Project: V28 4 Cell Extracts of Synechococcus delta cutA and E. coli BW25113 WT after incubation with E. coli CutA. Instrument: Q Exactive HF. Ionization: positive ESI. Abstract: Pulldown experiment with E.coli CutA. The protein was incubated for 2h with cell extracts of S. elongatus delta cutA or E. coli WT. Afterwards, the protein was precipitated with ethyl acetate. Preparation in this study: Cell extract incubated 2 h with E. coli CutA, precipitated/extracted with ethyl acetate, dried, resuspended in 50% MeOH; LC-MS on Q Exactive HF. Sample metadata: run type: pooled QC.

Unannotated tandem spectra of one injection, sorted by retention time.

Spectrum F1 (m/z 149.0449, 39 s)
73.0474   498;
75.0266   345;
78.9249   64;
91.0577   999;
93.0371   583;
93.0700   90;
115.9702   100;
121.0285   206;
121.0400   105;
149.0448   724

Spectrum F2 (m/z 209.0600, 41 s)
96.9176   69;
123.0236   549;
133.0074   157;
135.0232   999;
153.0336   368;
161.0388   175;
173.0387   306;
191.0500   88;
203.9380   287;
209.0609   774

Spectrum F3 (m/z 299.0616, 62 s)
57.0364   30;
73.0470   71;
91.0576   96;
92.8632   27;
101.0597   32;
222.0283   75;
223.1622   27;
225.0400   35;
268.9962   68;
283.0287   198;
285.0285   188;
299.0612   999

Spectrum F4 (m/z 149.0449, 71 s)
73.0475   585;
75.0265   322;
85.0761   90;
91.0579   999;
93.0371   488;
115.9702   180;
121.0285   232;
149.0447   888

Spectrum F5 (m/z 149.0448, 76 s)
73.0473   505;
75.0266   263;
91.0578   999;
93.0371   469;
93.0702   74;
104.8740   60;
115.9700   81;
121.0283   264;
131.0491   69;
133.0141   160;
149.0452   707

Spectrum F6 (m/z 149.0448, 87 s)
65.9384   73;
73.0474   471;
75.0267   356;
91.0579   999;
93.0373   508;
115.9703   124;
121.0284   269;
121.0650   97;
149.0451   627

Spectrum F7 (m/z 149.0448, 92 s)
65.0392   103;
73.0474   380;
75.0266   296;
90.0655   75;
91.0578   999;
93.0371   524;
112.8997   78;
115.9696   174;
121.0281   226;
131.1601   76;
149.0450   748

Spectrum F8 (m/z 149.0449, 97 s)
68.9730   69;
73.0473   475;
75.0266   304;
91.0578   999;
93.0374   450;
115.9701   174;
121.0286   354;
138.9865   102;
149.0448   717

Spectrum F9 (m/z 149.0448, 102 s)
73.0474   515;
75.0266   348;
91.0579   999;
93.0371   646;
115.9698   94;
121.0283   303;
121.0380   105;
149.0448   756

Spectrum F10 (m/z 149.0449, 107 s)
62.9240   69;
70.9988   90;
73.0474   413;
75.0266   279;
91.0579   999;
93.0372   441;
93.0699   91;
115.9699   175;
121.0284   250;
149.0448   747

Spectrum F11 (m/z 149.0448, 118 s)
65.0390   125;
73.0475   479;
75.0265   287;
79.9495   69;
91.0578   999;
91.0994   82;
93.0370   530;
99.8871   78;
115.9705   166;
121.0284   238;
129.9185   77;
149.0451   558

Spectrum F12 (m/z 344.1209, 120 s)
57.0705   148;
74.0970   999;
82.9032   49;
108.0447   117;
156.0111   577;
158.8295   45;
182.0218   47;
271.0306   265

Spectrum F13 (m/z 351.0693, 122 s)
80.9278   23;
173.0949   566;
205.0845   872;
245.2747   25;
287.1092   41;
351.0692   999

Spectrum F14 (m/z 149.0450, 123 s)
65.0392   145;
73.0475   416;
75.0266   320;
79.9494   87;
91.0579   999;
93.0375   432;
93.0704   108;
115.9701   178;
121.0286   309;
149.0455   726

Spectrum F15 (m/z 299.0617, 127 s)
89.8719   76;
91.0579   86;
268.9976   87;
283.0285   125;
285.0291   238;
299.0614   999

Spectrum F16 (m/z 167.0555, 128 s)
69.0704   57;
107.0861   79;
121.1018   55;
149.0124   58;
149.0447   115;
151.0240   46;
167.0557   999

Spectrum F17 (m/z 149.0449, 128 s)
73.0474   414;
74.0970   33;
75.0266   321;
77.0065   26;
77.9630   26;
91.0578   999;
93.0370   551;
115.9701   64;
118.9992   37;
121.0283   111;
121.0380   27;
133.0141   75;
136.0012   45;
149.0448   749

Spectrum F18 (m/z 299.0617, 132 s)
65.0391   91;
73.0471   63;
91.0577   64;
93.0338   109;
116.0277   124;
120.0443   221;
136.0395   246;
137.1201   52;
148.0506   243;
162.0286   52;
184.0062   658;
266.9993   52;
268.9965   76;
283.0290   189;
285.0272   182;
299.0610   999

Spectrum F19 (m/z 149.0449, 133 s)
73.0473   426;
75.0265   185;
91.0579   999;
93.0371   445;
115.9700   127;
121.0283   324;
121.0377   86;
124.8885   73;
149.0448   624

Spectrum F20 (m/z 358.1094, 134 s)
57.0705   120;
68.0502   24;
74.0970   999;
92.0499   35;
108.0448   91;
156.0113   511;
285.0203   179

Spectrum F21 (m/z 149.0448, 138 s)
65.0389   131;
73.0472   428;
75.0267   218;
91.0578   999;
93.0373   406;
93.0709   104;
115.9701   173;
118.1200   82;
121.0283   229;
149.0451   719

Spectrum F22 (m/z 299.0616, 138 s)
91.0578   111;
218.1297   277;
218.1558   146;
268.9961   87;
283.0304   230;
285.0305   277;
299.0615   999

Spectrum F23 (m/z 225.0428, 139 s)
54.0287   33;
56.7590   33;
60.0043   34;
71.3843   34;
79.2803   40;
138.3400   38;
202.2894   34;
221.7234   40;
222.5967   79;
225.0419   999

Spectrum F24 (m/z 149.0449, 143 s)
55.0613   77;
73.0473   467;
75.0267   201;
91.0578   999;
93.0373   506;
93.0700   117;
115.9701   126;
121.0283   297;
121.0385   87;
131.0483   106;
144.1437   84;
149.0448   603

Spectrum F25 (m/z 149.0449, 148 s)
56.0139   100;
60.0187   100;
73.0476   494;
75.0269   286;
91.0581   999;
92.9712   106;
93.0373   604;
93.0700   141;
115.9704   152;
121.0283   456;
149.0454   830

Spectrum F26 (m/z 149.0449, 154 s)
65.0393   107;
73.0472   503;
75.0267   266;
91.0578   999;
93.0372   612;
115.9698   222;
121.0286   488;
121.0377   109;
121.0645   140;
145.1206   122;
149.0446   713

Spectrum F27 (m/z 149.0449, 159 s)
73.0473   597;
75.0266   299;
91.0578   999;
93.0374   607;
115.9702   168;
121.0283   385;
131.0493   135;
149.0447   573

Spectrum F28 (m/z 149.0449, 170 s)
65.0391   134;
70.9908   113;
73.0474   440;
75.0266   279;
80.0946   114;
89.9779   116;
91.0579   999;
93.0376   577;
115.9699   183;
121.0283   583;
121.0388   168;
149.0449   782

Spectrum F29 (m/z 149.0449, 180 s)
51.0159   134;
65.0392   210;
73.0474   612;
75.0267   407;
75.1014   112;
89.8712   115;
91.0578   999;
93.0375   565;
115.9702   155;
121.0287   814;
121.0378   175;
126.0900   113;
140.1333   134;
149.0446   773

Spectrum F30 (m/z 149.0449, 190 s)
50.0740   103;
65.0390   304;
73.0471   422;
75.0265   197;
91.0578   999;
93.0374   511;
121.0285   641;
121.0378   153;
129.8903   98;
149.0452   664

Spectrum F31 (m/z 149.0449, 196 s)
65.0392   219;
73.0474   460;
75.0267   262;
91.0579   999;
93.0369   465;
115.9702   214;
121.0288   766;
149.0448   602

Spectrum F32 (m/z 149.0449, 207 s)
65.0392   157;
73.0473   446;
75.0267   310;
91.0578   999;
93.0369   455;
93.0702   95;
106.0762   120;
115.9706   136;
121.0285   472;
121.0383   119;
145.0802   103;
149.0444   580

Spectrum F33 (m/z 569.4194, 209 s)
57.0705   109;
74.0970   999;
117.8928   42;
164.9848   60;
175.0629   46;
218.2302   315;
221.9895   43;
260.1049   46;
303.3148   69;
546.5568   48

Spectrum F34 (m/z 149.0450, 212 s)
62.0345   126;
73.0473   391;
75.0265   232;
91.0579   999;
93.0367   376;
93.0700   104;
121.0284   483;
121.0390   147;
149.0447   605

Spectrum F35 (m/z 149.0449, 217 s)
65.0275   96;
65.0390   118;
73.0475   520;
75.0265   359;
91.0578   999;
93.0370   588;
121.0284   519;
121.0390   156;
149.0449   683

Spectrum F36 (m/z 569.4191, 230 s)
57.0706   64;
74.0969   999;
218.2230   139;
218.2503   287

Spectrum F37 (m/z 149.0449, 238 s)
65.0390   232;
73.0472   343;
75.0268   178;
91.0579   999;
93.0370   469;
121.0286   877;
121.0384   172;
149.0448   528

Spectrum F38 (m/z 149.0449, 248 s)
65.0390   236;
73.0473   482;
75.0266   423;
79.0634   146;
91.0579   999;
93.0367   593;
93.0708   186;
111.8803   131;
114.1244   142;
121.0284   335;
131.0515   127;
149.0448   858

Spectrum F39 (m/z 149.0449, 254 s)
73.0473   560;
75.0268   420;
91.0577   999;
93.0368   509;
93.0703   131;
115.9705   141;
121.0283   502;
149.0446   889

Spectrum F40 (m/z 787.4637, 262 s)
185.2031   42;
190.1194   57;
291.2245   46;
303.3309   55;
323.2167   160;
353.2650   100;
561.4482   999

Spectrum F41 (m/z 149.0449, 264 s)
65.0393   221;
73.0474   262;
75.0268   200;
91.0579   799;
93.0369   298;
115.9706   114;
121.0286   999;
121.0392   206;
149.0441   412

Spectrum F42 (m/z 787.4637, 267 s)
66.9832   54;
266.8018   42;
283.2294   47;
303.3138   106;
323.2176   182;
339.2906   48;
353.2643   74;
433.0595   43;
561.4484   999;
665.3182   54

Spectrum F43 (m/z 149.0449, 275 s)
65.0390   170;
73.0471   470;
75.0266   446;
91.0579   999;
93.0368   517;
96.9608   140;
121.0287   669;
149.0452   922

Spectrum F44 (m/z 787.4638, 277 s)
95.0857   41;
280.0874   36;
290.8435   41;
303.3248   107;
323.2210   181;
353.2647   62;
394.0159   37;
561.4477   999;
600.7070   42;
632.1149   39

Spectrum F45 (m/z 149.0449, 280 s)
73.0472   457;
75.0267   297;
79.0548   129;
91.0580   999;
93.0369   473;
121.0284   539;
149.0447   657

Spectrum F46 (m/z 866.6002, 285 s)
74.0970   999;
154.9610   44;
218.1392   107;
218.1646   292;
247.0367   47;
303.3144   72;
345.0478   52;
406.9167   48;
460.2358   52;
598.1400   54;
787.3360   47;
839.6094   48

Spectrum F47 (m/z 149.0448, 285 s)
65.0394   169;
73.0472   597;
75.0267   358;
91.0580   999;
93.0368   613;
93.0704   180;
115.9173   147;
121.0286   643;
141.0488   158;
149.0452   872

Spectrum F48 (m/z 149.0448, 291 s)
60.9902   90;
65.0391   145;
73.0472   338;
75.0266   233;
79.0548   103;
91.0579   999;
93.0370   354;
93.0547   98;
121.0283   306;
133.0148   106;
149.0446   480

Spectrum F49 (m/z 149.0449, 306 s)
65.0392   181;
66.9126   120;
73.0473   426;
75.0265   209;
91.0579   999;
93.0369   433;
121.0286   385;
149.0447   786

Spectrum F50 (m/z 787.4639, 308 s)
204.0083   52;
212.1027   51;
222.0754   53;
303.3181   109;
323.2164   132;
353.2635   87;
561.4485   999

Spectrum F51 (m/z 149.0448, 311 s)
73.0474   563;
75.0267   272;
87.8692   160;
91.0580   999;
93.0370   383;
107.0854   149;
121.0289   553;
127.9361   142;
149.0449   892

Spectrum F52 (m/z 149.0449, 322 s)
65.0391   257;
73.0472   513;
75.0265   181;
89.8820   138;
91.0580   999;
93.0369   462;
94.9280   159;
121.0289   803;
121.0379   161;
149.0447   814

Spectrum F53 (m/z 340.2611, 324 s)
57.0705   124;
74.0970   999;
77.0159   21;
98.9845   390;
116.9944   21;
155.0468   49

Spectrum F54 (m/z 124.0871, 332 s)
58.0575   41;
82.9286   413;
83.0608   85;
100.9391   176;
124.0870   999

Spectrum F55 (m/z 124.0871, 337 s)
82.9287   459;
83.0609   64;
96.0450   43;
96.0519   33;
100.9390   129;
124.0870   999

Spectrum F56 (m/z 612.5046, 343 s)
57.0704   115;
74.0970   999;
221.1489   100;
221.1708   52

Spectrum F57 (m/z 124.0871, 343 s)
82.9287   473;
83.0608   63;
96.0524   41;
100.9393   192;
124.0869   999

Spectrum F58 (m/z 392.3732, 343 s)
57.0704   121;
74.0970   999;
303.3305   55;
368.1744   50

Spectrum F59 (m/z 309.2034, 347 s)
52.9305   50;
71.0862   50;
94.8836   53;
94.9301   56;
98.9845   187;
111.0432   102;
114.9690   56;
129.0425   50;
180.9764   55;
221.1507   78;
235.9598   54;
309.2032   999

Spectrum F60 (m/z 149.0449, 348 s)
65.0389   254;
73.0473   293;
75.0265   307;
77.9915   163;
91.0581   999;
93.0369   333;
105.9629   271;
121.0289   947;
121.0374   284;
149.0444   598

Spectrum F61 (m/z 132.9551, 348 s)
65.9262   47;
70.0657   253;
82.9285   351;
88.0219   999;
100.9389   115;
105.0701   152;
116.0713   122;
123.9546   208

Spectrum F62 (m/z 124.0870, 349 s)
51.8947   27;
82.9287   355;
83.0607   62;
87.1115   26;
100.9392   97;
124.0869   999

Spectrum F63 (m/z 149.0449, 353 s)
65.0389   317;
73.0471   394;
91.0574   817;
93.0369   439;
93.0698   398;
105.9626   377;
121.0284   999;
121.0386   324;
149.0447   496
